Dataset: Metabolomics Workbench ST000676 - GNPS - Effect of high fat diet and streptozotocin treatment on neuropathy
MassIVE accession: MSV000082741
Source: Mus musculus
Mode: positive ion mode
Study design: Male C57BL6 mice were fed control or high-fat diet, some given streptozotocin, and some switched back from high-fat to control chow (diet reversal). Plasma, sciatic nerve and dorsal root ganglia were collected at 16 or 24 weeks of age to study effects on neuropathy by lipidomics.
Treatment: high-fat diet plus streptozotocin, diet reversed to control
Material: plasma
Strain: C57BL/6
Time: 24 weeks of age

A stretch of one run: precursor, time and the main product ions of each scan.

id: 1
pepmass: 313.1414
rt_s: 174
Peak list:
[59.0639 5] | [65.0402 7] | [84.0847 5]
[91.0554 89] | [98.9695 3] | [107.0846 4]
[121.0306 7] | [128.0285 3] | [130.1595 42]
[149.0230 100] | [158.0743 4] | [158.1944 15]
[161.1310 2] | [170.0414 3] | [205.0846 37]
[239.0630 11] | [271.1618 3] | [271.9405 12]
[295.2057 9]

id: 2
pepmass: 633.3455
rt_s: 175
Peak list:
[59.0636 2] | [102.1272 3] | [103.0870 4]
[498.1516 10] | [555.1567 4] | [556.1533 4]
[557.1644 5] | [571.1827 15] | [615.1708 6]
[616.1733 100] | [633.3521 63]

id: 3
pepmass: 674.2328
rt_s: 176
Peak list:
[555.1644 2] | [614.1797 100] | [616.1763 46]
[638.1798 2] | [674.2278 18]

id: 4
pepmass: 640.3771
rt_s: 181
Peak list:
[59.0652 1] | [101.1094 1] | [102.1273 13]
[110.0756 1] | [211.1387 1] | [254.2437 1]
[453.3297 1] | [539.2607 4] | [553.2791 1]
[554.2422 1] | [584.2249 1] | [623.3103 3]
[623.4915 2] | [638.4080 2] | [640.3799 100]

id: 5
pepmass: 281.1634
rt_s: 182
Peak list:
[121.0285 4] | [122.0329 3] | [123.0342 3]
[149.0223 63] | [150.0259 79] | [151.0278 100]
[205.0872 3] | [206.0889 9] | [207.0912 19]
[281.1650 25]

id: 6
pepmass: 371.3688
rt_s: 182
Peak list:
[59.0617 66] | [88.1118 58] | [89.1153 16]
[101.0573 6] | [111.0451 10] | [128.9521 7]
[129.0531 23] | [166.9514 44] | [181.0820 8]
[241.1792 10] | [259.1812 5] | [266.9719 8]
[266.9904 11] | [268.2673 20] | [268.9780 100]
[353.2809 10] | [353.3084 6] | [354.3308 10]
[354.3511 21] | [355.0689 36] | [355.2202 19]
[371.3706 78]

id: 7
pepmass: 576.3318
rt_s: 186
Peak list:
[119.0852 22] | [133.0616 8] | [135.0794 4]
[149.0259 5] | [205.0896 5] | [263.1302 8]
[279.1585 5] | [280.1609 8] | [281.1668 7]
[298.3218 2] | [307.1075 5] | [397.1955 12]
[397.2133 6] | [411.1814 5] | [517.3291 2]
[529.5955 3] | [531.2760 92] | [535.2502 3]
[558.4702 4] | [576.3351 100]

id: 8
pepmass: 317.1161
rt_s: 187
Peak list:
[59.0634 2] | [98.9758 3] | [102.0887 2]
[128.9524 6] | [146.0826 1] | [210.9933 3]
[214.9597 2] | [233.1533 1] | [246.2247 2]
[254.9845 2] | [256.9638 12] | [258.1434 1]
[258.2525 2] | [276.1015 1] | [282.1581 1]
[282.2468 1] | [282.2580 2] | [298.9624 2]
[300.1369 2] | [300.1998 2] | [300.2624 2]
[317.1138 100]

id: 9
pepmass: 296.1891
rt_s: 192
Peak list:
[121.0277 4] | [149.0228 100] | [205.0860 17]
[279.1597 17]

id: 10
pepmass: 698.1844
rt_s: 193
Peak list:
[498.1473 2] | [521.1399 9] | [594.1743 19]
[638.1570 100] | [656.1664 13] | [698.1797 62]

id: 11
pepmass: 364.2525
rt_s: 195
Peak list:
[57.0719 3] | [97.1025 3] | [253.2481 3]
[254.2582 4] | [255.2564 12] | [273.2725 2]
[323.2261 100] | [327.2828 6] | [328.2936 6]
[329.2965 75] | [341.2344 7] | [346.3025 3]
[347.3067 54] | [364.2473 7]

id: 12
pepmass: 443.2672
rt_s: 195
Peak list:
[309.2095 50] | [323.2261 74] | [324.2307 2]
[341.2366 3] | [383.2487 25] | [443.2642 100]

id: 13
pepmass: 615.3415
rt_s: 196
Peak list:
[270.3094 1] | [271.1257 1] | [271.3100 2]
[301.1454 1] | [330.2418 1] | [330.2544 1]
[335.2123 1] | [441.2181 1] | [497.1643 1]
[497.2706 3] | [497.2979 2] | [498.1551 1]
[555.2606 1] | [556.1617 2] | [556.1809 4]
[557.1534 2] | [597.1890 1] | [598.3569 1]
[598.3779 1] | [598.4210 1] | [613.3893 1]
[615.3457 100]

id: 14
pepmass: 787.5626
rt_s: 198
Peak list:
[184.0747 3] | [309.2087 8] | [383.2472 4]
[443.2642 70] | [503.2033 5] | [509.2694 2]
[635.5032 4] | [653.5089 3] | [667.5189 9]
[705.4413 1] | [727.4643 7] | [727.5404 28]
[787.5615 100]

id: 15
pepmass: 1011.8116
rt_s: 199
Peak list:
[383.2549 2] | [635.4913 1] | [653.5137 1]
[667.5176 52] | [727.4042 1] | [727.4608 1]
[727.5509 7] | [951.6125 2] | [951.6610 5]
[951.7169 6] | [951.7865 1] | [954.4971 2]
[1011.8081 100]

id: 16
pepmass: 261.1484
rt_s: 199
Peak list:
[59.0655 27] | [98.9753 100] | [99.9847 40]
[139.9975 30] | [141.0038 18] | [158.9972 41]
[159.0304 13] | [159.9930 6] | [160.0016 38]
[160.0343 41] | [178.0601 7] | [201.0273 36]
[201.0623 14] | [226.1783 45] | [244.1240 23]

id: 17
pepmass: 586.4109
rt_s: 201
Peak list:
[119.0835 14] | [135.0796 5] | [273.2632 5]
[287.2483 3] | [289.2507 6] | [301.1374 2]
[302.3057 2] | [353.2095 2] | [413.2554 3]
[435.3195 6] | [466.2501 4] | [542.1998 2]
[551.5049 3] | [569.3822 100] | [586.4109 75]

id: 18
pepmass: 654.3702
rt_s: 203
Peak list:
[353.1887 4] | [525.2046 3] | [581.2729 10]
[637.3309 100]

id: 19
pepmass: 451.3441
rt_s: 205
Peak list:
[59.0622 40] | [60.0609 2] | [60.0665 6]
[60.0858 3] | [61.0868 2] | [173.0785 7]
[301.1417 6] | [349.2211 3] | [349.2435 2]
[350.2504 31] | [368.2544 3] | [391.1784 4]
[392.2846 7] | [451.3460 100]

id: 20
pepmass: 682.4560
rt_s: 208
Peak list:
[59.0629 6] | [119.0831 8] | [133.0654 2]
[191.1130 2] | [237.1629 4] | [279.1423 2]
[307.1202 3] | [397.2036 2] | [411.1852 4]
[441.1804 2] | [531.2709 13] | [531.2986 8]
[545.2512 5] | [600.4019 3] | [607.2672 3]
[608.2397 3] | [608.2676 4] | [622.1921 15]
[637.3312 10] | [637.3686 3] | [665.3460 31]
[682.4548 100]

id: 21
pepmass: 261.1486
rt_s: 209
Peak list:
[88.1080 7] | [98.9762 100] | [99.9782 21]
[123.0800 4] | [142.0358 9] | [158.9909 38]
[159.9986 60] | [160.0299 14] | [166.0862 20]
[180.1817 5] | [242.9878 18] | [261.1503 35]

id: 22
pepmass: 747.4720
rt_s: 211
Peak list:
[163.1117 2] | [177.0904 8] | [178.0947 3]
[276.0988 15] | [294.1091 3] | [382.1376 4]
[400.1508 9] | [438.1949 3] | [438.2121 4]
[456.2140 7] | [506.1955 29] | [544.2545 3]
[562.2188 3] | [562.2516 37] | [600.3063 5]
[618.3181 100] | [674.3845 39] | [730.4339 21]
[730.4644 9]

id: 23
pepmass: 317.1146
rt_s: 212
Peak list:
[57.0709 1] | [59.0631 3] | [86.0969 1]
[88.1149 1] | [98.9746 4] | [119.0844 1]
[128.9540 5] | [129.0535 1] | [175.0321 1]
[177.1691 1] | [210.9900 3] | [233.1851 5]
[256.9619 21] | [258.2511 1] | [272.9995 2]
[275.1590 1] | [282.1765 2] | [282.2579 4]
[299.1487 1] | [299.1627 1] | [299.2732 2]
[317.1140 100]

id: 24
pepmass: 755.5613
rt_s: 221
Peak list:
[126.0207 4] | [337.2510 5] | [355.2606 5]
[462.2683 25] | [480.2780 100] | [498.2870 54]
[738.5312 45] | [755.5558 57]

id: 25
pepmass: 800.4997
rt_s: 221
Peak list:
[59.0633 4] | [149.0223 4] | [150.0259 1]
[167.0349 1] | [168.0382 1] | [184.0724 1]
[261.1437 1] | [279.1640 2] | [280.1634 1]
[391.2861 12] | [392.2892 17] | [393.2902 10]
[409.3175 1] | [617.4435 1] | [666.2657 1]
[694.1108 1] | [738.1282 1] | [741.4143 1]
[782.4251 1] | [782.5059 1] | [783.4237 1]
[800.4996 100]

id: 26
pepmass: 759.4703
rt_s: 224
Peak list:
[184.0737 9] | [217.1572 5] | [219.1732 26]
[266.9791 11] | [306.1092 2] | [369.2421 2]
[468.2030 6] | [482.2771 4] | [483.2880 4]
[484.2758 3] | [500.2762 2] | [524.2758 22]
[616.1719 5] | [617.1929 2] | [686.3628 4]
[699.1422 2] | [703.2963 3] | [724.5085 3]
[741.5009 2] | [742.4332 4] | [742.5426 5]
[759.4722 100]

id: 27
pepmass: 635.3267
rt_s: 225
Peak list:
[163.1102 2] | [215.1403 1] | [219.1728 3]
[223.0493 1] | [241.1959 1] | [271.2042 1]
[279.1128 2] | [335.1739 1] | [361.0971 2]
[411.0765 1] | [467.1393 6] | [523.1982 13]
[579.2653 19] | [618.1821 2] | [635.3268 100]

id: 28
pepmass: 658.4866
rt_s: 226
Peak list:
[133.0638 1] | [177.0899 19] | [459.2536 4]
[558.1729 1] | [598.2245 1] | [616.1765 3]
[617.1788 50] | [638.1603 3] | [641.4554 2]
[658.4918 100]

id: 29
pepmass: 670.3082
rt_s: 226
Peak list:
[541.1595 7] | [597.2217 18] | [653.2816 100]
[670.3126 21]

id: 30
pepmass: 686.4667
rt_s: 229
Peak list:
[113.1320 2] | [149.0212 27] | [167.0326 7]
[205.0849 8] | [261.1475 4] | [279.1574 39]
[391.2842 100] | [408.3125 4] | [686.4653 14]

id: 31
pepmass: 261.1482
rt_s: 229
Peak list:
[88.1102 10] | [91.0550 7] | [98.9732 100]
[99.9794 29] | [116.9844 19] | [140.9674 4]
[141.0007 17] | [157.0358 13] | [159.0372 5]
[159.9969 44] | [160.0373 5] | [200.0272 18]
[200.9759 15] | [201.0315 20] | [219.0718 5]
[219.1241 16] | [226.1324 16] | [244.1655 11]

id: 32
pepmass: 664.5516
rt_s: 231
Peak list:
[179.1028 2] | [184.0734 2] | [255.2076 7]
[301.2495 2] | [335.2335 6] | [353.2500 44]
[371.2596 37] | [386.3459 3] | [389.2711 75]
[407.2804 100] | [629.5344 5] | [647.5320 18]
[664.5538 67]

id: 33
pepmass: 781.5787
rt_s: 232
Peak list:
[126.0229 3] | [184.0742 17] | [185.0788 4]
[319.2422 3] | [337.2449 2] | [337.2578 2]
[462.2714 32] | [464.2777 17] | [480.2778 100]
[496.2762 3] | [498.2882 47] | [616.1719 2]
[746.5285 6] | [746.5547 4] | [764.5374 13]
[764.5640 25]

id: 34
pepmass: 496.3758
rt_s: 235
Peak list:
[88.1149 1] | [104.1055 1] | [153.0565 1]
[173.0181 1] | [183.0666 1] | [184.0709 7]
[301.1367 1] | [302.1395 1] | [335.2203 1]
[413.2684 1] | [413.2771 1] | [414.2702 30]
[419.3371 1] | [419.3635 1] | [453.3367 11]
[461.3526 4] | [461.3796 1] | [478.3278 2]
[478.3676 11] | [479.2451 1] | [479.4115 2]
[496.3709 100]

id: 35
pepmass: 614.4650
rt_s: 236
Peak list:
[133.0648 4] | [177.0897 32] | [281.0073 1]
[301.1367 1] | [335.1234 3] | [336.1245 1]
[415.2260 3] | [415.2453 2] | [494.2459 1]
[496.1555 4] | [555.1674 21] | [597.3256 3]
[597.3906 2] | [614.4661 100]

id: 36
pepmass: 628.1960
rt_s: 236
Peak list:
[207.0322 4] | [223.0638 21] | [241.0733 3]
[266.9996 13] | [281.0506 16] | [297.0822 6]
[341.0177 11] | [355.0700 80] | [371.0998 100]
[389.1168 3] | [429.0891 13] | [445.1214 25]
[593.1513 9] | [611.1703 6] | [611.3253 2]
[628.1950 81]

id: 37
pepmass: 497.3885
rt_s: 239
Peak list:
[59.0621 21] | [128.9552 1] | [184.0726 3]
[303.1489 1] | [377.1269 1] | [413.2649 2]
[414.2706 3] | [415.2710 14] | [420.3484 1]
[437.1844 1] | [437.2907 2] | [453.2560 4]
[453.2765 1] | [462.3706 2] | [479.2195 1]
[479.3328 1] | [479.3920 2] | [479.4436 1]
[480.4007 1] | [480.4772 1] | [495.8261 1]
[497.3945 100]

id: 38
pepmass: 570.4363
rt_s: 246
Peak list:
[133.0628 3] | [177.0901 45] | [371.2094 10]
[475.3566 1] | [493.3478 3] | [553.4383 2]
[553.4654 1] | [570.4384 100]

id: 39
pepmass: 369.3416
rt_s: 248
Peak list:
[59.0644 5] | [81.0734 2] | [85.0643 5]
[88.1133 13] | [89.1154 9] | [95.0882 3]
[135.1177 3] | [147.1165 3] | [161.1307 3]
[164.9514 27] | [182.9630 3] | [192.9637 3]
[266.9776 100] | [280.9552 3] | [301.1397 34]
[308.9062 5] | [324.3226 15] | [327.0678 3]
[327.3074 5] | [334.2760 3] | [352.1736 7]
[352.2589 2]

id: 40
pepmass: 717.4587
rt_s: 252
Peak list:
[119.0853 10] | [120.0897 2] | [285.1682 3]
[286.1718 3] | [391.2848 3] | [392.2880 3]
[414.2284 2] | [418.2400 2] | [431.2277 4]
[432.2288 6] | [539.2913 3] | [540.2841 4]
[557.1646 4] | [564.2910 11] | [565.3003 7]
[566.3047 28] | [615.1895 27] | [616.1765 100]
[655.1188 3] | [657.1313 2] | [700.3793 77]
[700.5255 3]

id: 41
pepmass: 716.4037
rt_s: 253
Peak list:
[119.0844 13] | [271.1382 2] | [285.1684 4]
[395.2122 2] | [411.2011 3] | [413.2116 2]
[431.2270 12] | [438.1940 2] | [497.1995 3]
[497.2141 2] | [539.2856 3] | [553.4555 2]
[563.2842 10] | [565.3019 32] | [614.1773 30]
[656.1224 3] | [672.1235 2] | [681.5071 2]
[699.3740 75] | [716.4018 100]

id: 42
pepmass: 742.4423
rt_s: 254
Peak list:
[184.0741 1] | [219.1730 12] | [220.0988 4]
[263.1066 2] | [306.1119 8] | [352.3428 2]
[413.2608 1] | [468.2149 1] | [521.1350 2]
[524.2714 9] | [524.2947 3] | [594.1737 2]
[638.1521 23] | [656.1678 3] | [660.3078 1]
[682.2258 1] | [682.3565 1] | [682.4139 1]
[698.2576 1] | [725.4390 1] | [725.5208 2]
[742.4431 100]

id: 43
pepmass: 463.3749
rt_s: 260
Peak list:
[59.0624 7] | [73.0762 2] | [127.0726 2]
[139.0777 4] | [177.0928 2] | [301.1422 3]
[319.3062 3] | [329.2676 3] | [347.3392 3]
[356.9615 1] | [390.2713 2] | [403.2346 1]
[417.3629 2] | [417.3773 4] | [421.3472 2]
[430.0908 2] | [431.3621 2] | [445.3669 18]
[445.3985 5] | [446.1202 10] | [446.3792 2]
[463.3761 100]

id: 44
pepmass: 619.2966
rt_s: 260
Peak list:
[117.0092 1] | [305.0928 1] | [361.1566 1]
[456.3427 1] | [507.1701 1] | [533.2101 1]
[533.2297 1] | [560.1807 2] | [563.2372 3]
[589.2834 11] | [619.2973 100]

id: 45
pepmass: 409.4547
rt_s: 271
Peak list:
[71.0862 2] | [113.1318 1] | [149.0224 45]
[150.0258 21] | [167.0339 7] | [168.0367 3]
[262.1510 2] | [279.1608 2] | [280.1624 5]
[392.2850 52] | [409.4523 100]

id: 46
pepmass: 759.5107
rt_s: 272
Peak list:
[177.1241 11] | [184.0724 25] | [185.0767 3]
[219.1738 100] | [221.0895 2] | [266.9798 44]
[282.0471 2] | [369.3031 3] | [413.2634 3]
[413.2838 3] | [421.3827 3] | [616.1741 7]
[655.0990 3] | [655.1285 3] | [657.1305 8]
[657.1576 4] | [686.4083 4] | [697.7491 2]
[741.4960 4] | [741.5275 12] | [742.4788 21]
[742.5127 13]

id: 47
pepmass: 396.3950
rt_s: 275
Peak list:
[59.0615 96] | [118.0880 3] | [379.3654 4]
[396.3946 100]

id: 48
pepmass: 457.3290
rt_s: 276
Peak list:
[59.0604 2] | [119.0276 2] | [357.9775 7]
[396.9270 2] | [397.2974 17] | [412.9879 2]
[413.0309 2] | [415.2540 2] | [415.2914 2]
[416.2695 13] | [422.4044 3] | [429.3351 2]
[457.3335 100]

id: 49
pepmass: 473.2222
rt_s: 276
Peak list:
[117.0094 2] | [147.0203 14] | [147.1166 4]
[159.0193 2] | [165.0310 6] | [210.9921 4]
[229.0021 6] | [305.0353 7] | [361.0968 15]
[417.1595 100] | [473.2224 45]

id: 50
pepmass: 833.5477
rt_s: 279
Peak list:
[219.1732 6] | [335.1760 3] | [417.1592 98]
[486.2209 3] | [592.2665 10] | [648.3242 7]
[704.3892 8] | [770.5074 3] | [816.5289 3]
[833.5444 100]

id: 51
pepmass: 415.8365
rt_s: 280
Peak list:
[88.1041 26] | [88.1110 71] | [119.0813 37]
[119.0904 45] | [330.8979 100] | [399.3548 55]

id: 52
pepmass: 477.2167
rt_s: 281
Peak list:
[159.0805 3] | [193.0414 3] | [213.1619 4]
[215.1424 11] | [223.0511 16] | [243.1733 4]
[271.2054 20] | [279.1143 29] | [305.0342 16]
[335.1775 58] | [361.0971 43] | [417.1598 100]
[477.2186 8]

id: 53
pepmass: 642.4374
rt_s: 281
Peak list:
[119.0845 8] | [239.2355 4] | [385.2965 11]
[456.1227 2] | [457.1309 3] | [487.3426 8]
[491.3381 2] | [505.3506 23] | [511.1934 3]
[512.1948 9] | [513.1997 11] | [568.2501 2]
[569.2598 11] | [624.3221 3] | [625.3222 100]
[625.4083 53] | [642.4368 33]

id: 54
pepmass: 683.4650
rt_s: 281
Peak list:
[510.1887 6] | [511.1915 7] | [566.2543 4]
[567.2550 10] | [621.3098 5] | [622.3115 20]
[623.3184 100] | [643.2921 2] | [683.4622 22]

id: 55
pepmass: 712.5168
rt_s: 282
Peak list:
[88.1124 43] | [89.1156 16] | [90.0648 7]
[91.0482 4] | [92.0696 4] | [184.0723 5]
[621.3052 47] | [621.3386 7] | [623.3130 7]
[629.3922 2] | [630.3787 5] | [643.2971 10]
[644.2679 25] | [644.3134 43] | [652.1360 4]
[668.2896 10] | [694.3597 83] | [694.4008 4]
[708.4244 18] | [712.5224 100]

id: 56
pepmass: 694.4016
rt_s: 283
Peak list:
[74.0975 10] | [579.5359 29] | [621.3105 4]
[694.4010 100]

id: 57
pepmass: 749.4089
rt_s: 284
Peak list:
[87.0552 4] | [128.1148 2] | [128.9526 4]
[129.0617 2] | [129.1019 42] | [129.1355 3]
[184.0791 4] | [510.1913 2] | [616.1665 2]
[621.3010 3] | [621.3410 4] | [622.3087 5]
[637.1686 2] | [643.2944 54] | [644.2878 2]
[677.2604 3] | [689.3819 2] | [708.2222 6]
[708.2454 4] | [732.5197 4] | [749.4032 100]

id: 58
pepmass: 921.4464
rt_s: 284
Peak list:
[301.1411 18] | [643.2939 100] | [921.4492 71]

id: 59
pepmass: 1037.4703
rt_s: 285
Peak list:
[335.1795 2] | [417.1613 24] | [509.1759 4]
[509.2036 3] | [565.2366 6] | [565.2670 5]
[621.3130 100] | [622.2980 4] | [622.3265 4]
[638.3249 4] | [639.3473 3] | [643.2945 3]
[644.2914 4] | [1037.4680 60]

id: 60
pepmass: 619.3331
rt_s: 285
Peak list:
[335.1701 6] | [431.1478 25] | [455.3499 6]
[456.3323 19] | [500.1737 13] | [509.1896 20]
[509.2071 7] | [560.1617 100] | [565.2363 14]
[602.4316 30]
